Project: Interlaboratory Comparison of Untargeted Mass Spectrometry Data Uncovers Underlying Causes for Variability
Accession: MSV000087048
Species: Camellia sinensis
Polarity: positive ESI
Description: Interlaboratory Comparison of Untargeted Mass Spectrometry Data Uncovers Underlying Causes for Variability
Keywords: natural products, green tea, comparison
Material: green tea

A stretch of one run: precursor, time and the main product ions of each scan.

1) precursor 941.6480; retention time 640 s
m/z	I %
941.5259	1
941.6165	100
941.7087	3

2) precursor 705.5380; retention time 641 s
m/z	I %
579.3588	100
580.3594	56

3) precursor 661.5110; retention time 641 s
m/z	I %
607.3921	100

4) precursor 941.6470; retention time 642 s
m/z	I %
940.6108	1
941.5245	1
941.6158	100
941.7108	3

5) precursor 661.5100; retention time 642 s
m/z	I %
551.3280	64
575.2665	100
576.2670	36
607.3889	96
608.3994	32

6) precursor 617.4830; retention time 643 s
m/z	I %
617.3821	1
617.4601	100
617.5327	3

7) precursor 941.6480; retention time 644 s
m/z	I %
941.5236	1
941.6159	100
941.7085	3

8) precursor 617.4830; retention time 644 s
m/z	I %
616.4454	1
616.4875	1
616.5749	1
617.3267	1
617.4601	100
617.5327	2
617.5878	1

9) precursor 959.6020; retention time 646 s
m/z	I %
681.3436	100

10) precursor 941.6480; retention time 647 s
m/z	I %
940.6026	1
941.5195	2
941.6164	100
941.7052	3

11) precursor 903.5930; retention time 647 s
m/z	I %
520.2470	29
575.2658	100
576.2681	41
591.2610	93
592.2635	42
593.2672	23
606.2831	81
607.2803	49
625.2664	14
627.2495	15
661.3004	57
662.3081	28
869.5539	16
870.5627	11
885.5526	42
886.5584	75
887.5572	44
888.5601	15

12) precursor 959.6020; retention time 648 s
m/z	I %
681.3448	100

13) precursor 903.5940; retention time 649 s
m/z	I %
520.2473	26
575.2654	94
576.2686	42
591.2617	100
592.2653	44
593.2764	18
606.2841	82
607.2809	46
625.2665	15
627.2469	16
661.3028	58
662.3077	25
869.5577	17
870.5618	11
885.5540	45
886.5594	66
887.5589	45
888.5571	14

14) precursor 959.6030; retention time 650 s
m/z	I %
959.5710	100
959.6763	1
959.8389	1
959.9841	2

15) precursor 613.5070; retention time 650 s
m/z	I %
109.1021	11
123.1178	11
241.1946	12
259.2066	30
261.2216	44
333.2439	34
335.2587	100
336.2623	24
337.2741	47
338.2777	12
489.3597	12
503.3734	15
521.4346	26
539.4454	16
543.4048	13
595.4734	97
596.4760	45
597.4803	11

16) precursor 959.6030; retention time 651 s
m/z	I %
681.3458	100

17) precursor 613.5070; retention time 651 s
m/z	I %
109.1021	12
241.1952	12
259.2062	35
261.2217	48
333.2433	34
335.2589	98
336.2625	26
337.2737	48
338.2768	12
503.3729	16
521.4355	26
522.4418	11
529.3901	11
539.4461	20
543.4048	15
595.4727	100
596.4764	47
597.4808	12

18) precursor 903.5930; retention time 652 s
m/z	I %
520.2446	25
575.2653	89
576.2678	38
591.2601	100
592.2645	42
593.2685	21
606.2831	72
607.2534	16
607.2920	22
625.2639	18
627.2486	19
661.3024	57
662.3036	25
869.5517	14
885.5522	38
886.5568	64
887.5561	41
888.5570	13

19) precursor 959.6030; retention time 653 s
m/z	I %
959.5709	100
959.6773	1
959.8381	1
959.9835	2

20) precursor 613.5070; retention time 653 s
m/z	I %
95.0858	10
109.1010	11
241.1930	14
259.2066	30
261.2223	40
333.2429	33
335.2585	96
336.2633	20
337.2735	49
489.3587	11
503.3725	14
521.4345	21
522.4389	10
539.4444	17
543.4045	10
595.4721	100
596.4771	45
597.4816	11

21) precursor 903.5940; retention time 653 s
m/z	I %
515.2458	11
520.2474	28
575.2655	100
576.2691	41
591.2598	96
592.2639	40
593.2684	24
606.2832	78
607.2828	37
625.2649	14
627.2460	14
661.3028	58
662.3060	25
869.5535	14
885.5479	40
886.5574	69
887.5593	44
888.5665	14

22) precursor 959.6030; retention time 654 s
m/z	I %
959.4672	1
959.5706	100
959.6693	2

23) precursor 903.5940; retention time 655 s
m/z	I %
520.2458	29
575.2642	100
576.2680	43
591.2603	85
592.2620	37
593.2712	25
606.2839	74
607.2839	37
625.2639	12
627.2479	15
661.3011	63
662.3043	24
869.5556	17
870.5632	12
885.5501	37
886.5579	64
887.5585	44
888.5644	12

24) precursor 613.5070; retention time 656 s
m/z	I %
89.0593	13
133.0875	16
241.1957	13
259.2038	42
261.2224	43
283.2603	13
333.2431	39
335.2581	95
336.2618	27
337.2738	43
338.2795	16
503.3742	14
521.4318	23
543.4077	13
595.4707	100
595.4977	20
596.4777	42
597.4781	16

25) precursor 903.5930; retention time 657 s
m/z	I %
515.2421	10
520.2498	26
575.2662	100
576.2692	44
577.2679	10
591.2608	83
592.2636	34
593.2697	23
606.2833	77
607.2825	36
625.2642	13
627.2521	14
661.3011	60
662.3054	26
869.5511	17
885.5519	37
886.5583	62
887.5572	37

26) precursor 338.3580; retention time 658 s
m/z	I %
256.2643	100
257.2674	19

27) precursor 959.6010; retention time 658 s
m/z	I %
281.0517	80
341.0163	42
355.0727	81
429.0898	100
503.1048	54
681.3455	46

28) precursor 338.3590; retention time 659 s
m/z	I %
256.2642	100
257.2669	18

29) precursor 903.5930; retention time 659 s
m/z	I %
515.2417	10
520.2458	19
575.2655	100
576.2680	42
591.2603	64
592.2639	28
593.2686	20
606.2828	57
607.2816	22
608.2730	9
625.2667	10
627.2435	10
661.3003	54
662.3054	26
869.5566	15
885.5508	34
886.5569	48
887.5564	30

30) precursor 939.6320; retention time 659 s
m/z	I %
938.5773	1
939.5080	1
939.6005	100
939.6913	3

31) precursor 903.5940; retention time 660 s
m/z	I %
520.2488	16
575.2654	100
576.2675	43
591.2595	78
592.2633	34
593.2653	18
606.2828	58
607.2844	23
625.2656	13
627.2462	11
661.3019	64
662.3043	26
869.5592	15
870.5618	9
885.5499	29
886.5559	51
887.5616	27
888.5594	12

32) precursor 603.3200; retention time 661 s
m/z	I %
461.2331	3
517.2601	100
518.2640	41
519.2665	8
547.2703	10

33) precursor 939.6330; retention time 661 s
m/z	I %
938.5768	1
939.5123	1
939.6019	100
939.6936	3

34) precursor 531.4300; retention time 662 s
m/z	I %
57.0699	4
71.0856	9
73.0289	10
83.0860	5
85.1018	12
97.1020	12
105.0014	100
106.0041	5
106.9968	4
111.1174	14
123.0119	20
169.1961	6
273.1891	15
274.1913	3
291.1990	15
345.2100	48
346.2117	10
347.2104	4

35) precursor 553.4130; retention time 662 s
m/z	I %
263.1981	5
313.1813	100
314.1846	17
315.1796	7

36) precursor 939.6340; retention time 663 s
m/z	I %
553.3896	100

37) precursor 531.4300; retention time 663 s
m/z	I %
57.0700	4
71.0862	10
73.0284	11
83.0860	6
85.1016	13
97.1018	14
105.0013	100
106.0040	4
106.9974	5
111.1174	15
123.0116	23
125.1333	3
169.1969	5
273.1888	15
291.1996	15
345.2097	48
346.2133	10
347.2099	4

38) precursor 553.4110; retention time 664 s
m/z	I %
263.1989	6
313.1815	100
314.1854	17
315.1806	7

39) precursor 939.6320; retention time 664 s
m/z	I %
553.3913	100

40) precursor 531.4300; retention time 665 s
m/z	I %
57.0698	4
71.0860	12
73.0290	11
83.0861	5
85.1020	15
97.1017	13
105.0013	100
106.0039	4
106.9980	4
111.1177	13
123.0120	21
169.1956	6
273.1889	15
291.1996	16
292.2038	3
345.2097	47
346.2137	10
347.2096	3

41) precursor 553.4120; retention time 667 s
m/z	I %
263.1984	6
313.1813	100
313.2328	3
314.1844	18
315.1790	6

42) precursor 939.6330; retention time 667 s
m/z	I %
553.3901	100

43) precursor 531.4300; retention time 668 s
m/z	I %
57.0697	4
71.0859	11
73.0287	10
83.0861	5
85.1016	13
97.1017	13
105.0013	100
106.0035	4
106.9974	4
111.1175	14
123.0118	20
169.1959	5
273.1883	14
291.1987	15
345.2097	47
346.2130	10
347.2089	4

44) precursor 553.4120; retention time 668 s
m/z	I %
263.1983	5
313.1813	100
313.2326	3
314.1845	17
315.1794	7

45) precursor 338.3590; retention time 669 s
m/z	I %
81.0706	20
83.0861	40
95.0861	31
97.1017	49
109.1019	25
111.1175	38
114.0924	25
121.1021	23
123.1177	17
128.1077	22
135.1177	33
149.1330	30
163.1489	21
256.2632	21
303.3048	81
304.3084	22
321.3158	100
322.3185	26

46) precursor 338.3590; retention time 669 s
m/z	I %
69.0701	18
81.0703	19
83.0860	38
95.0862	27
97.1019	46
109.1019	24
111.1174	33
114.0921	25
121.1020	22
123.1176	17
128.1079	20
135.1177	31
149.1332	26
163.1488	18
303.3048	83
304.3082	21
321.3153	100
322.3186	27

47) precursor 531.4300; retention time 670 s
m/z	I %
57.0703	4
71.0859	10
73.0288	10
83.0859	6
85.1020	13
97.1018	14
105.0013	100
106.0041	4
106.9975	5
111.1177	12
123.0120	19
169.1958	6
273.1886	14
291.1993	14
345.2104	46
346.2123	10
347.2100	4

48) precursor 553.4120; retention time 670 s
m/z	I %
263.1989	5
313.1815	100
314.1848	17
315.1803	6

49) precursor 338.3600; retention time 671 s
m/z	I %
69.0701	17
81.0704	20
83.0861	38
95.0863	26
97.1019	48
109.1021	24
111.1175	33
114.0921	24
121.1019	20
123.1177	18
128.1080	20
135.1177	30
149.1333	28
163.1488	19
303.3052	80
304.3085	21
321.3157	100
322.3192	25

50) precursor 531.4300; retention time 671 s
m/z	I %
71.0863	11
73.0287	10
83.0860	6
85.1024	14
97.1015	12
105.0013	100
106.0040	4
106.9978	4
111.1182	14
123.0114	21
125.1328	4
169.1970	5
241.2180	4
273.1886	18
291.1994	13
345.2090	46
346.2134	12
494.5236	4

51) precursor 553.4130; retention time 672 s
m/z	I %
175.1472	3
263.1994	5
313.1804	100
314.1837	18
315.1790	6

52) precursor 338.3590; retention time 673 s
m/z	I %
69.0701	20
81.0703	21
83.0860	41
95.0862	28
97.1019	53
109.1018	26
111.1175	36
114.0923	27
121.1019	21
123.1176	18
128.1077	21
135.1177	33
149.1334	28
163.1486	21
303.3049	89
304.3091	22
321.3154	100
322.3187	27

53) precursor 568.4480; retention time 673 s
m/z	I %
119.0862	33
121.1022	27
133.1017	29
135.1173	24
145.1018	33
147.1170	30
159.1176	22
171.1178	21
173.1328	25
175.1492	30
185.1331	25
197.1322	24
211.1477	21
338.2610	100
339.2639	28
430.3210	36
476.3648	90
477.3682	35

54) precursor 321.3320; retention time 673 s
m/z	I %
69.0706	8
81.0703	12
83.0863	14
95.0864	13
97.1011	16
109.1015	10
111.1163	12
121.1022	7
123.1167	7
135.1172	12
149.1327	10
265.0184	7
281.0509	100
282.0528	26
283.0487	12
284.2943	63
303.3055	28
304.3075	9

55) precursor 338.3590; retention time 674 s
m/z	I %
81.0707	18
83.0862	40
95.0861	28
97.1019	47
109.1018	24
111.1176	36
114.0920	22
121.1021	23
123.1173	20
128.1074	22
135.1176	31
149.1329	30
163.1488	18
256.2637	28
303.3051	76
304.3077	20
321.3160	100
322.3185	24

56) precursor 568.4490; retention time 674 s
m/z	I %
119.0866	29
121.1014	26
133.1013	23
135.1173	22
145.1018	34
147.1180	28
159.1172	21
173.1330	24
175.1490	25
185.1336	21
197.1328	22
209.1327	21
211.1484	23
338.2613	100
339.2660	28
430.3229	33
476.3656	76
477.3677	32

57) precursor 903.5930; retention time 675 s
m/z	I %
515.2454	7
575.2652	100
576.2686	40
577.2725	7
591.2586	54
592.2626	24
593.2657	13
607.2602	11
625.2698	7
660.2942	7
661.3016	74
662.3018	32
663.3068	9
869.5525	16
870.5568	11
885.5495	16
886.5582	18
887.5557	12

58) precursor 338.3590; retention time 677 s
m/z	I %
69.0702	20
81.0709	21
83.0862	36
95.0865	29
97.1022	47
109.1021	28
111.1173	33
114.0924	23
123.1169	20
128.1077	22
135.1176	31
149.1331	26
163.1484	21
256.2638	44
303.3049	82
304.3077	19
321.3152	100
322.3186	28

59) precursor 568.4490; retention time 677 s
m/z	I %
119.0865	37
121.1021	23
133.1015	36
135.1182	34
145.1018	43
147.1184	44
159.1185	22
173.1320	24
175.1487	29
185.1349	23
197.1330	22
209.1326	27
211.1505	26
338.2606	100
339.2656	26
430.3218	44
476.3658	82
477.3669	39

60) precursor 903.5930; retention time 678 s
m/z	I %
515.2452	8
575.2657	100
576.2695	44
577.2722	9
591.2604	46
592.2617	23
593.2763	10
607.2560	10
625.2660	9
661.3019	73
662.3047	34
663.3080	7
869.5550	21
870.5579	12
871.5491	9
885.5517	15
886.5556	19
887.5557	10

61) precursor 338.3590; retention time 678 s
m/z	I %
69.0700	18
81.0704	22
83.0857	45
95.0863	30
97.1024	48
109.1017	24
111.1169	29
114.0916	24
121.1023	21
123.1177	20
128.1073	25
135.1174	31
149.1334	28
256.2640	32
303.3053	84
304.3079	20
321.3154	100
322.3200	23

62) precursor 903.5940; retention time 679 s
m/z	I %
515.2438	9
575.2660	100
576.2682	40
577.2702	9
591.2603	49
592.2639	21
593.2717	10
607.2563	9
625.2636	8
661.3019	75
662.3056	34
663.3083	8
869.5566	18
870.5607	12
871.5463	8
885.5530	14
886.5571	18
887.5582	9

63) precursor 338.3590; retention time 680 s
m/z	I %
81.0706	25
83.0858	33
95.0862	28
97.1017	52
109.1018	25
111.1180	34
114.0920	26
121.1022	22
123.1175	18
128.1075	18
135.1172	32
149.1333	30
163.1498	23
256.2636	42
303.3046	85
304.3085	22
321.3155	100
322.3197	25

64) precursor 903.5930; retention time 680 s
m/z	I %
515.2442	9
575.2657	100
576.2690	39
577.2729	8
591.2609	42
592.2623	17
593.2682	10
607.2563	9
625.2660	9
660.2949	8
661.3024	73
662.3044	35
869.5565	19
870.5574	13
871.5499	9
885.5502	16
886.5544	17
887.5596	8

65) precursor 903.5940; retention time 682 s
m/z	I %
515.2437	8
575.2659	100
576.2689	40
577.2709	8
591.2601	37
592.2635	18
593.2673	13
607.2568	10
625.2645	10
660.2942	7
661.3016	72
662.3057	32
869.5571	21
870.5604	13
871.5468	9
885.5498	15
886.5552	14
887.5583	8

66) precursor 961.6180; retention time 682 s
m/z	I %
147.0664	14
207.0329	11
221.0846	46
281.0518	99
282.0520	22
295.1043	20
341.0178	39
342.0206	11
355.0706	73
356.0708	19
415.0361	24
429.0895	100
430.0889	33
431.0862	11
503.1072	52
504.1099	22

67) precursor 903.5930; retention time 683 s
m/z	I %
515.2456	8
575.2656	100
576.2692	41
577.2712	7
591.2601	33
592.2642	16
593.2727	9
607.2549	10
625.2634	10
660.2925	7
661.3010	71
662.3036	29
663.3071	8
869.5559	19
870.5588	12
885.5471	16
886.5569	19
887.5592	8

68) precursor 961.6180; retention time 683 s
m/z	I %
147.0668	14
207.0311	13
221.0851	56
222.0866	10
281.0513	100
282.0514	19
295.1035	23
341.0172	35
342.0177	11
355.0706	81
356.0722	20
415.0374	18
429.0889	96
430.0895	31
431.0884	14
503.1070	48
504.1075	15

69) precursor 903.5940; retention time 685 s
m/z	I %
515.2436	9
575.2663	100
576.2691	41
577.2728	8
591.2610	32
592.2646	13
593.2699	9
607.2547	13
625.2670	11
661.3019	75
662.3052	32
663.3107	9
869.5571	18
870.5549	14
871.5449	9
885.5487	17
886.5577	18
887.5595	9

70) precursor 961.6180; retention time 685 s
m/z	I %
147.0662	10
207.0321	8
221.0850	47
281.0513	100
282.0522	18
295.1022	21
341.0179	34
355.0710	76
356.0730	20
369.1217	7
415.0379	18
416.0365	7
429.0891	86
430.0898	27
431.0872	8
503.1081	44
504.1095	17
505.1063	7

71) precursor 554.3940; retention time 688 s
m/z	I %
313.1795	100

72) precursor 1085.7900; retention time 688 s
m/z	I %
1085.6604	1
1085.7515	100
1085.8545	2

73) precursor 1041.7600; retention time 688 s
m/z	I %
1041.6193	1
1041.7262	100
1041.8225	3

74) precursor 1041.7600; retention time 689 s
m/z	I %
1041.6317	1
1041.7262	100
1041.8225	3
